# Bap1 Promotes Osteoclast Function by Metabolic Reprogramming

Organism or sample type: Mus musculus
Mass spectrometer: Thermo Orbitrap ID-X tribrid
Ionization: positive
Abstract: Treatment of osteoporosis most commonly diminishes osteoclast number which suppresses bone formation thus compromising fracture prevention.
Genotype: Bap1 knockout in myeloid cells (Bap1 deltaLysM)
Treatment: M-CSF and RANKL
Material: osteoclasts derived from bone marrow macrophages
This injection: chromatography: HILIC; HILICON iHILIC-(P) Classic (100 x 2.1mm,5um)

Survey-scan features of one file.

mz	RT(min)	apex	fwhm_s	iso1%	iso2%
118.086	4.70	1.6e6	7	-	-
244.094	4.70	2.6e5	11	5	-
604.385	4.70	1.7e5	14	35	9
70.065	4.73	2.5e6	11	4	-
359.102	4.73	6.8e5	11	12	4
70.065	4.79	2.2e6	9	4	-
174.033	4.79	1.3e6	5	6	6
117.074	4.79	1.1e6	12	2	-
124.087	4.79	2.4e5	42	-	-
786.164	4.79	1.8e5	9	34	-
116.071	4.82	1.8e7	16	0	-
425.177	4.82	7.6e5	12	15	-
343.161	4.82	1.6e5	10	14	-
212.095	4.85	1.4e6	12	-	-
124.087	4.85	2.4e5	12	9	-
146.081	4.85	1.8e5	10	-	-
274.086	4.85	1.4e5	17	-	-
152.057	4.87	4.8e6	8	5	-
284.099	4.87	3.4e6	12	8	-
92.037	4.87	6.4e5	15	-	-
170.092	4.87	4.1e5	15	9	-
274.089	4.90	5.4e5	13	-	-
310.109	4.90	4.6e5	15	20	-
214.071	4.90	1.6e5	13	-	-
196.060	4.90	1.6e5	13	-	-
310.102	4.90	1.5e5	13	-	-
593.205	4.90	1.4e5	10	21	-
310.113	4.93	2.1e7	13	11	2
274.092	4.93	1.8e7	13	13	1
292.103	4.93	1.1e7	13	12	1
619.219	4.93	1.8e6	10	23	7
256.082	4.93	6.3e5	13	11	-
636.246	4.93	4.2e5	10	24	9
121.028	4.93	3.3e5	10	6	-
250.092	4.93	2.0e5	12	9	-
215.055	4.93	1.5e5	12	-	-
332.095	4.96	6.4e5	19	13	-
641.201	4.96	3.7e5	15	21	6
197.044	4.96	2.9e5	12	8	-
945.351	4.96	1.8e5	10	31	-
151.039	4.96	1.5e5	15	-	-
274.101	4.96	1.4e5	12	-	-
116.071	4.99	1.3e6	7	-	-
212.095	5.01	1.7e6	10	-	-
182.081	5.01	1.2e6	7	19	-
349.118	5.04	2.0e6	10	10	4
491.187	5.04	9.3e5	9	19	4
122.097	5.04	3.1e5	8	-	-
182.081	5.07	2.9e6	9	8	-
136.076	5.07	9.2e5	10	8	-
165.055	5.07	4.9e5	7	10	-
91.054	5.07	4.7e5	10	-	-
119.049	5.07	2.8e5	10	11	-
123.044	5.07	2.7e5	12	7	-
147.022	5.07	2.4e5	12	-	-
362.102	5.07	2.4e5	10	13	-
118.065	5.07	2.3e5	12	11	-
162.109	5.07	2.3e5	10	-	-
95.049	5.07	1.8e5	12	-	-
147.044	5.07	1.7e5	10	-	-
162.108	5.07	1.5e5	10	-	-
162.113	5.10	2.7e7	10	8	1
189.123	5.10	3.8e5	10	8	-
302.207	5.10	1.9e5	10	14	-
212.095	5.13	1.9e6	45	7	-
92.037	5.13	5.5e5	5	-	-
447.172	5.13	1.5e5	9	16	-
146.117	5.16	1.3e6	7	19	-
678.291	5.16	3.2e5	9	69	-
113.000	5.16	2.4e5	9	-	-
167.048	5.16	2.0e5	10	8	-
146.980	5.19	1.5e5	65	-	-
146.118	5.22	4.1e6	9	6	-
178.071	5.22	6.6e5	11	7	-
320.091	5.22	6.6e5	11	10	5
166.053	5.22	3.9e5	9	4	4
160.133	5.25	4.8e5	9	8	-
636.085	5.25	2.3e5	11	19	5
92.037	5.28	6.3e5	44	-	-
118.086	5.28	2.2e5	11	3	-
104.071	5.28	1.9e5	40	4	-
144.982	5.31	3.6e5	64	-	-
290.135	5.34	8.7e5	9	11	-
122.096	5.34	3.8e5	25	-	-
236.059	5.34	2.8e5	11	8	4
98.072	5.34	1.6e5	9	-	-
333.086	5.37	3.6e5	7	9	-
126.022	5.45	3.0e7	12	2	6
365.113	5.48	6.0e5	9	10	-
126.019	5.48	2.4e5	11	-	-
175.108	5.48	1.8e5	12	11	-
117.066	5.48	1.5e5	12	-	-
126.022	5.51	3.2e7	14	0	6
251.037	5.51	6.5e6	14	4	8
501.066	5.51	4.2e6	10	8	15
626.081	5.51	3.1e6	10	12	17
376.051	5.51	1.7e6	10	5	14
751.095	5.51	6.1e5	10	19	28
108.011	5.51	4.9e5	14	-	-
876.110	5.51	3.8e5	10	24	28
170.058	5.51	2.6e5	12	-	-
127.021	5.51	2.2e5	14	-	-
518.093	5.51	2.2e5	10	11	21
688.588	5.51	1.9e5	7	62	-
126.025	5.54	2.6e5	16	13	62
74.060	5.57	4.3e5	9	-	-
495.110	5.57	2.0e5	7	-	-
120.066	5.60	3.0e6	10	3	-
214.130	5.60	1.3e6	10	7	-
102.055	5.60	4.8e5	10	-	-
598.100	5.63	7.9e5	8	19	-
723.115	5.63	5.8e5	7	22	-
136.062	5.63	4.6e5	5	8	-
848.129	5.63	2.0e5	7	-	-
258.110	5.66	3.5e5	10	-	-
473.085	5.66	2.7e5	8	11	-
251.070	5.66	2.1e5	10	-	-
348.070	5.68	4.1e7	10	11	1
695.134	5.68	2.3e6	8	23	7
559.158	5.68	1.3e6	10	18	2
349.068	5.68	7.9e5	10	-	-
136.062	5.68	7.5e5	7	5	-
820.148	5.68	3.8e5	8	31	-
426.048	5.68	3.4e5	10	8	-
102.128	5.68	3.0e5	15	-	-
171.113	5.68	1.9e5	29	-	-
104.071	5.68	1.6e5	14	-	-
370.052	5.71	3.2e5	10	19	-
604.385	5.71	1.4e5	10	32	-
308.097	5.74	3.3e5	5	10	-
378.177	5.74	2.0e5	9	-	-
148.060	5.77	3.2e6	10	-	-
326.108	5.77	9.6e5	9	11	-
132.066	5.77	8.3e5	7	-	-
290.087	5.77	7.9e5	9	12	-
655.154	5.80	3.1e5	9	22	-
308.091	5.83	1.7e7	10	10	4
156.077	5.83	1.3e6	12	4	-
102.055	5.83	6.2e5	10	-	-
110.071	5.83	3.0e5	22	-	-
330.073	5.83	2.7e5	10	-	-
179.048	5.83	2.0e5	8	-	-
473.161	5.83	1.7e5	7	-	-
148.061	5.85	1.3e7	10	4	1
130.050	5.85	2.7e6	7	3	1
84.044	5.85	1.3e6	8	4	-
615.175	5.85	6.8e5	7	23	10
132.083	5.88	2.6e5	15	-	-
173.479	5.88	2.1e5	12	-	-
102.128	5.88	2.1e5	8	-	-
132.070	5.88	1.5e5	10	-	-
132.077	5.91	1.4e8	8	5	-
90.055	5.91	4.7e6	12	2	-
114.066	5.91	1.2e6	12	5	-
565.194	5.91	1.5e5	8	-	-
132.077	5.94	1.3e8	7	5	-
258.110	5.94	3.3e7	10	8	1
90.055	5.94	4.2e6	5	2	-
110.027	5.94	2.2e6	7	-	-
133.074	5.94	1.3e6	14	4	-
389.180	5.94	1.1e6	9	12	-
263.146	5.94	8.3e5	10	-	-
104.107	5.94	5.8e5	9	-	-
284.106	5.94	3.0e5	9	-	-
515.213	5.97	3.9e5	9	23	-
362.084	5.97	3.5e5	10	-	-
173.478	5.97	2.5e5	10	-	-
280.092	5.97	2.4e5	10	-	-
130.159	5.97	1.9e5	12	-	-
129.066	6.02	6.0e5	12	-	-
345.078	6.02	3.0e5	11	-	-
132.084	6.02	1.5e5	15	-	-
249.108	6.05	2.4e5	9	-	-
147.076	6.08	4.7e6	5	14	1
102.128	6.08	2.5e5	12	-	-
88.039	6.11	5.5e5	9	-	-
116.034	6.11	1.8e5	9	-	-
90.091	6.11	1.7e5	16	-	-
74.024	6.11	1.5e5	9	-	-
147.076	6.14	1.3e7	7	5	-
130.050	6.14	7.4e6	5	3	-
664.117	6.14	5.6e6	9	20	5
84.044	6.14	1.2e6	9	3	-
133.061	6.14	5.3e5	11	-	-
101.071	6.14	2.1e5	9	-	-
146.093	6.20	8.9e5	9	4	-
123.055	6.20	2.3e5	16	-	-
156.042	6.23	1.5e5	13	-	-
132.077	6.26	5.8e6	14	-	-
90.055	6.26	4.7e6	11	3	-
147.077	6.26	3.3e6	11	-	-
104.071	6.26	1.1e6	11	3	-
87.044	6.26	4.2e5	11	3	-
86.060	6.26	3.1e5	9	4	-
271.153	6.26	2.9e5	9	25	-
367.150	6.26	1.6e5	11	26	-
184.073	6.29	1.1e7	7	6	1
212.095	6.29	1.1e6	14	-	-
88.112	6.32	2.1e5	23	-	-
414.091	6.32	1.7e5	9	10	-
102.128	6.35	3.4e5	23	-	-
144.982	6.35	3.1e5	9	-	-
106.050	6.35	2.8e5	7	-	-
367.139	6.35	2.0e5	13	9	-
325.043	6.38	1.9e6	11	8	1
262.051	6.38	2.8e5	18	-	-
106.050	6.38	2.7e5	11	-	-
97.028	6.38	2.2e5	9	-	-
508.109	6.38	1.5e5	9	12	-
122.096	6.44	4.4e5	54	-	-
118.061	6.44	4.1e5	9	-	-
205.082	6.44	3.2e5	11	7	-
203.114	6.47	1.5e6	5	9	1
216.063	6.47	1.3e6	5	9	2
132.077	6.50	1.6e6	20	-	-
431.119	6.50	2.3e5	9	12	-
198.053	6.53	2.6e5	9	6	-
191.066	6.53	2.3e5	9	4	-
238.045	6.53	1.5e5	9	-	-
88.112	6.56	2.4e5	13	-	-
260.053	6.56	1.9e5	9	7	-
92.037	6.59	5.1e5	35	-	-
309.129	6.62	2.3e5	9	14	-
122.096	6.65	4.7e5	60	-	-
146.980	6.65	1.5e5	11	-	-
138.091	6.68	1.7e5	51	-	-
608.089	6.74	7.4e5	9	18	4
102.128	6.74	4.9e5	46	-	-
212.043	6.78	3.1e5	9	-	-
258.110	6.87	2.4e5	17	8	-
283.045	6.87	2.0e5	9	5	-
615.155	6.90	2.1e6	9	20	4
756.174	6.90	2.2e5	9	21	-
324.059	6.93	1.3e6	11	9	1
112.051	6.93	4.0e5	9	3	-
268.049	6.96	1.6e5	11	8	-
194.102	6.96	1.5e5	19	7	-
88.112	6.99	2.5e5	33	-	-
176.092	6.99	1.7e5	15	7	-
146.980	7.02	1.7e5	15	-	-
428.037	7.05	6.8e5	9	10	2
144.982	7.05	4.0e5	46	-	-
138.091	7.05	1.6e5	22	-	-
122.097	7.09	4.6e5	11	-	-
132.077	7.15	4.2e5	11	-	-
106.086	7.21	2.0e5	11	3	-
447.068	7.24	3.4e5	9	11	-
144.982	7.28	3.7e5	11	-	-
146.980	7.28	1.7e5	21	5	-
132.077	7.34	4.7e5	9	-	-
184.073	7.37	1.6e5	21	-	-
584.089	7.40	9.3e5	11	16	4
212.095	7.40	6.9e5	25	-	-
405.009	7.40	6.6e5	11	9	3
399.145	7.40	4.8e5	15	14	4
364.065	7.46	2.5e6	9	10	1
152.057	7.46	2.6e5	11	5	-
386.047	7.46	1.6e5	11	9	-
276.155	7.50	4.2e5	9	12	-
123.055	7.56	1.5e5	11	-	-
102.128	7.62	3.6e5	27	-	-
88.112	7.62	3.5e5	11	4	-
144.982	7.62	3.2e5	11	-	-
138.091	7.66	1.8e5	45	-	-
88.112	7.69	3.3e5	45	-	-
132.077	7.75	4.9e5	32	-	-
122.096	7.88	5.0e5	64	-	-
98.071	7.88	2.3e5	118	-	-
242.642	7.91	2.2e5	6	37	-
744.083	7.97	4.9e5	10	23	5
290.146	8.00	2.1e5	9	10	-
123.055	8.00	1.7e5	27	-	-
144.982	8.04	3.2e5	13	-	-
613.160	8.13	8.2e6	11	24	7
212.095	8.13	8.6e5	58	8	1
307.083	8.13	2.4e5	11	20	-
68.129	8.13	1.9e5	7	-	-
635.141	8.13	1.8e5	11	24	7
123.055	8.13	1.4e5	15	-	-
68.128	8.16	1.8e5	7	-	-
356.076	8.22	2.8e5	11	9	4
710.078	8.31	5.6e5	11	-	-
709.935	8.31	5.3e5	11	2	-
710.221	8.31	3.8e5	11	-	-
709.792	8.31	3.6e5	13	9	-
828.089	8.31	2.8e5	11	81	-
827.922	8.31	2.4e5	11	115	-
710.364	8.31	2.2e5	11	-	-
709.648	8.31	1.5e5	11	49	-
176.971	8.37	4.6e5	15	-	-
104.107	8.41	2.3e6	6	-	-
105.110	8.44	4.0e5	6	-	-
138.091	8.44	1.7e5	27	-	-
105.110	8.50	1.2e6	11	2	-
92.037	8.50	3.3e5	19	-	-
104.105	8.50	1.6e5	9	-	-
104.107	8.53	1.8e7	9	0	-
104.107	8.56	1.9e7	8	0	-
105.110	8.60	1.3e6	9	2	-
122.096	8.60	4.7e5	15	-	-
104.105	8.60	2.9e5	11	-	-
260.197	8.63	1.8e5	11	9	-
176.971	8.69	5.1e5	29	1	-
105.110	8.72	6.1e5	8	-	-
146.980	8.82	1.7e5	40	-	-
92.037	8.85	3.1e5	15	-	-
352.935	8.85	2.2e5	97	3	-
122.096	8.88	4.8e5	25	-	-
144.982	8.88	3.8e5	8	-	-
92.037	8.95	3.1e5	12	-	-
115.087	8.95	1.5e5	23	-	-
123.055	8.98	1.5e5	17	-	-
76.076	9.10	1.6e5	10	-	-
144.982	9.14	3.0e5	13	-	-
92.037	9.17	2.7e5	10	-	-
98.071	9.17	2.2e5	10	-	-
122.097	9.20	4.8e5	8	-	-
212.095	9.26	2.3e5	17	-	-
203.150	9.26	1.8e5	11	7	-
144.982	9.33	3.7e5	15	-	-
98.071	9.33	2.4e5	13	-	-
138.091	9.36	2.0e5	63	-	-
189.160	9.52	1.4e5	11	7	-
123.055	9.55	1.6e5	27	-	-
176.971	9.62	4.0e5	10	-	-
144.982	9.62	3.7e5	8	-	-
122.097	9.71	5.2e5	42	-	-
144.982	9.74	3.7e5	10	-	-
115.087	9.74	2.5e5	44	-	-
212.095	9.74	2.0e5	19	-	-
146.980	9.74	1.6e5	40	-	-
137.071	9.78	3.7e5	15	6	1
123.055	9.81	2.4e5	25	-	-
144.982	9.87	3.1e5	10	-	-
176.971	9.94	3.9e5	15	-	-
144.982	9.94	3.7e5	15	-	-
144.982	10.06	3.4e5	19	-	-
212.095	10.06	1.9e5	14	-	-
122.096	10.10	5.2e5	17	-	-
123.055	10.13	1.7e5	10	-	-
176.971	10.16	4.2e5	8	-	-
115.087	10.19	2.5e5	10	-	-
115.087	10.23	2.5e5	33	-	-
98.071	10.23	2.4e5	46	-	-
98.071	10.26	2.3e5	8	-	-
257.933	10.29	6.8e5	10	-	-
122.097	10.29	5.0e5	8	-	-
176.971	10.29	4.0e5	39	-	-
146.980	10.32	1.5e5	42	-	-
147.113	10.45	2.7e5	12	6	-
144.982	10.48	3.2e5	27	-	-
212.095	10.48	1.8e5	31	-	-
144.982	10.55	3.0e5	10	-	-
138.091	10.58	2.1e5	50	-	-
115.087	10.58	1.6e5	46	-	-
123.055	10.64	1.6e5	39	-	-
175.119	10.74	2.8e6	13	0	-
176.122	10.74	1.7e5	13	2	-
176.971	10.77	3.7e5	15	-	-
176.971	11.00	3.6e5	12	-	-
144.982	11.03	3.4e5	25	-	-
98.071	11.03	2.2e5	25	-	-
144.982	11.09	3.0e5	8	-	-
176.971	11.19	3.7e5	12	-	-
212.095	11.22	2.0e5	23	-	-
138.091	11.25	1.9e5	39	-	-
122.097	11.29	4.6e5	23	-	-
144.982	11.29	3.5e5	17	-	-
98.071	11.29	2.3e5	17	-	-
123.055	11.29	1.7e5	37	-	-
212.095	11.32	1.9e5	12	-	-
92.037	11.41	1.6e5	15	-	-
123.055	11.48	1.6e5	39	-	-
146.980	11.48	1.5e5	8	-	-
92.037	11.54	1.5e5	8	-	-
98.071	11.57	2.7e5	38	-	-
128.954	11.61	1.8e5	8	-	-
92.037	11.61	1.6e5	40	-	-
122.097	11.64	4.6e5	12	-	-
144.982	11.64	3.8e5	19	-	-
138.091	11.64	2.0e5	31	-	-
146.980	11.67	1.7e5	15	-	-
128.953	11.70	1.9e6	8	-	-
122.097	11.70	4.8e5	40	-	-
274.910	11.74	9.8e5	7	-	-
168.946	11.74	7.6e5	6	-	-
220.935	11.74	2.1e5	20	-	-
242.917	11.74	1.5e5	24	-	-
144.927	11.80	2.0e5	9	-	-
234.918	11.82	4.2e6	11	2	1
274.910	11.82	3.7e6	9	2	1
168.946	11.82	2.1e6	10	1	1
340.882	11.82	1.9e6	11	3	2
380.875	11.82	6.7e5	11	3	2
424.864	11.82	4.5e5	9	4	4
402.882	11.82	3.7e5	11	4	3
446.846	11.82	3.5e5	11	4	3
318.900	11.82	3.2e5	11	4	-
144.982	11.82	2.2e5	10	-	-
486.865	11.82	2.1e5	11	6	-
